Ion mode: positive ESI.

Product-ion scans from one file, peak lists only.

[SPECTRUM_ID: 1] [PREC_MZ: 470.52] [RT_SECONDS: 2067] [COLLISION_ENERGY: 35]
m/z (Th)	norm. int.
470.72	0.12
461.58	0.24
460.64	0.13
458.52	0.13
455.22	0.09
453.13	0.22
452.41	0.20
451.80	0.23
427.91	0.08
427.05	0.17
425.95	0.24
425.26	0.12
413.06	0.11
409.99	0.09
409.08	0.08
407.16	0.10
406.11	0.17
398.19	0.09
396.89	0.13
380.75	0.16
380.02	0.08
377.91	0.23
344.02	0.09
342.87	1.00
318.89	0.09
314.96	0.19
302.90	0.10
284.83	0.34
$$$$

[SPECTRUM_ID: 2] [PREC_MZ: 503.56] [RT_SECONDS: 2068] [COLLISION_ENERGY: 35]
m/z (Th)	norm. int.
503.90	0.30
495.63	0.23
494.76	0.35
494.06	1.00
491.68	0.24
488.58	0.35
485.98	0.66
485.08	0.56
484.26	0.34
460.04	0.72
459.00	0.40
446.23	0.44
443.22	0.24
442.32	0.26
438.78	0.35
432.88	0.21
431.75	0.29
430.87	0.25
430.18	0.25
429.05	0.24
415.07	0.38
413.89	0.25
413.00	0.31
376.89	0.33
375.91	0.46
375.25	0.22
298.82	0.45
281.13	0.22
$$$$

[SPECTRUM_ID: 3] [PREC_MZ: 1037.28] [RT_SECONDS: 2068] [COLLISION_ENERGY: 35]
m/z (Th)	norm. int.
1020.68	0.12
1019.27	0.50
1018.58	1.00
1016.54	0.22
963.53	0.13
962.48	0.09
947.53	0.14
911.48	0.25
894.51	0.38
893.63	0.10
860.43	0.18
842.40	0.22
824.63	0.18
779.47	0.44
755.44	0.26
738.47	0.10
737.52	0.09
692.51	0.20
686.44	0.17
668.41	0.11
656.40	0.10
599.45	0.43
581.35	0.21
577.46	0.26
500.27	0.22
482.24	0.15
387.21	0.19
361.22	0.13
$$$$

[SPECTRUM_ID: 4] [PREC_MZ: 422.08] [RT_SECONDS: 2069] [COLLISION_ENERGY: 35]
m/z (Th)	norm. int.
421.75	0.13
414.90	0.04
413.52	0.09
412.78	1.00
405.20	0.07
404.02	0.14
403.32	0.06
395.63	0.08
380.51	0.06
379.19	0.06
378.13	0.20
377.22	0.05
365.92	0.05
363.04	0.09
362.13	0.07
353.03	0.05
349.98	0.11
349.17	0.16
342.63	0.04
336.86	0.04
333.02	0.06
331.94	0.45
330.78	0.04
317.86	0.06
306.00	0.05
304.98	0.04
302.82	0.05
295.05	0.05
$$$$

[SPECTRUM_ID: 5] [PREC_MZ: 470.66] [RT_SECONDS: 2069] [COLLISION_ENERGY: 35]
m/z (Th)	norm. int.
470.77	0.69
461.44	0.53
460.25	0.21
458.53	0.19
455.78	0.20
454.86	0.19
453.27	0.46
452.63	0.39
451.92	0.47
444.13	0.19
428.86	0.17
427.02	0.37
425.96	0.44
413.02	0.17
409.08	0.29
405.91	0.21
403.93	0.17
402.83	0.17
399.09	0.15
398.26	0.19
380.99	0.21
377.96	0.24
351.82	0.15
343.78	0.20
342.88	1.00
336.25	0.16
315.09	0.18
284.86	0.46
$$$$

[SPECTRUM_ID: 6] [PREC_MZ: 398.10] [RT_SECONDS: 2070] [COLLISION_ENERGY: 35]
m/z (Th)	norm. int.
397.88	1.00
391.52	0.39
389.70	0.28
388.76	0.51
386.00	0.56
384.01	0.25
382.30	0.27
381.03	0.26
380.06	0.49
379.18	0.39
371.06	0.21
370.19	0.29
354.88	0.57
353.78	0.53
342.83	0.22
341.89	0.27
340.17	0.20
338.10	0.36
337.14	0.79
326.01	0.27
323.87	0.22
322.28	0.22
317.05	0.21
271.04	0.22
263.96	0.28
261.96	0.20
247.82	0.22
230.84	0.24
$$$$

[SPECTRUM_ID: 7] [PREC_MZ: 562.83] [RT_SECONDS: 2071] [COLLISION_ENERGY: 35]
m/z (Th)	norm. int.
554.61	0.08
553.98	0.63
553.32	1.00
550.50	0.04
546.00	0.03
545.05	0.21
544.35	0.17
521.39	0.30
520.49	0.08
519.39	0.03
518.62	0.02
504.93	0.23
504.26	0.11
503.19	0.03
501.85	0.02
498.33	0.21
495.96	0.09
490.88	0.02
489.74	0.06
472.93	0.05
472.15	0.05
447.54	0.07
446.74	0.05
438.56	0.02
430.04	0.02
428.00	0.03
415.07	0.05
$$$$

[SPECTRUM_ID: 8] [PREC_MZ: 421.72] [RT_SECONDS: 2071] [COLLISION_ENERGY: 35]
m/z (Th)	norm. int.
421.80	0.36
419.79	0.20
415.09	0.27
412.97	0.22
412.08	0.39
409.47	0.33
405.47	0.21
404.03	0.42
402.99	0.66
392.93	0.90
379.04	0.23
377.94	0.60
377.00	0.39
365.77	0.23
364.88	0.38
363.08	0.27
361.01	0.38
349.80	0.26
348.72	0.50
347.93	0.36
346.88	0.20
344.85	0.26
334.69	0.20
331.86	0.82
330.76	1.00
316.81	0.86
294.29	0.23
286.96	0.24
$$$$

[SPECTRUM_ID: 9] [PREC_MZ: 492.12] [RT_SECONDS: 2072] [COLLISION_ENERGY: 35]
m/z (Th)	norm. int.
483.39	0.52
482.61	0.44
480.51	0.27
477.13	0.16
476.30	0.29
475.23	0.24
474.20	1.00
473.37	0.29
465.79	0.22
463.86	0.16
450.93	0.18
448.95	0.27
448.18	0.21
447.44	0.27
434.88	0.20
433.82	0.14
431.86	0.28
431.07	0.18
428.17	0.39
420.87	0.21
419.85	0.19
419.12	0.24
416.99	0.15
403.31	0.14
401.92	0.16
400.13	0.16
365.86	0.14
354.95	0.20
$$$$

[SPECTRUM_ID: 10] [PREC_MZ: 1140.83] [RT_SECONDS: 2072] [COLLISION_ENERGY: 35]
m/z (Th)	norm. int.
1125.23	0.06
1123.80	0.04
1123.20	0.08
1122.51	0.06
1076.73	0.33
1075.92	0.07
1073.60	0.38
1067.74	0.05
1067.11	0.08
1056.87	0.06
1024.48	0.05
1016.52	0.08
998.15	0.06
972.03	0.22
963.01	0.09
907.48	1.00
889.55	0.06
860.57	0.07
842.42	0.06
824.55	0.09
773.50	0.05
760.25	0.04
755.29	0.07
705.53	0.72
641.44	0.07
599.41	0.08
500.38	0.07
387.40	0.07
$$$$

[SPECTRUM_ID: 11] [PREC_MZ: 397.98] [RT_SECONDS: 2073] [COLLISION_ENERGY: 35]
m/z (Th)	norm. int.
397.85	0.67
391.61	0.17
389.76	0.20
388.92	0.38
387.99	0.41
384.14	0.15
382.91	0.14
380.03	0.74
379.15	0.33
371.76	0.17
369.68	0.18
355.78	0.39
354.77	0.44
353.95	0.30
353.15	0.22
342.85	0.16
341.27	0.26
338.05	0.37
337.13	1.00
334.07	0.20
331.27	0.20
327.85	0.16
325.97	0.38
271.00	0.16
264.03	0.23
262.01	0.19
252.05	0.18
248.15	0.33
$$$$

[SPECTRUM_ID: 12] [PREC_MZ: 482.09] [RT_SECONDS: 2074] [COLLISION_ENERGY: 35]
m/z (Th)	norm. int.
481.70	0.58
473.74	0.37
473.11	0.86
472.50	0.42
471.82	0.50
464.97	0.44
464.13	1.00
463.18	0.50
455.06	0.35
453.65	0.77
439.07	0.50
437.91	0.68
436.95	0.51
424.91	0.59
422.92	0.32
422.09	0.36
418.09	0.76
415.19	0.33
410.88	0.68
409.75	0.56
408.89	0.43
392.87	0.77
391.84	0.83
389.84	0.35
372.94	0.33
362.66	0.37
354.85	0.56
353.99	0.43
$$$$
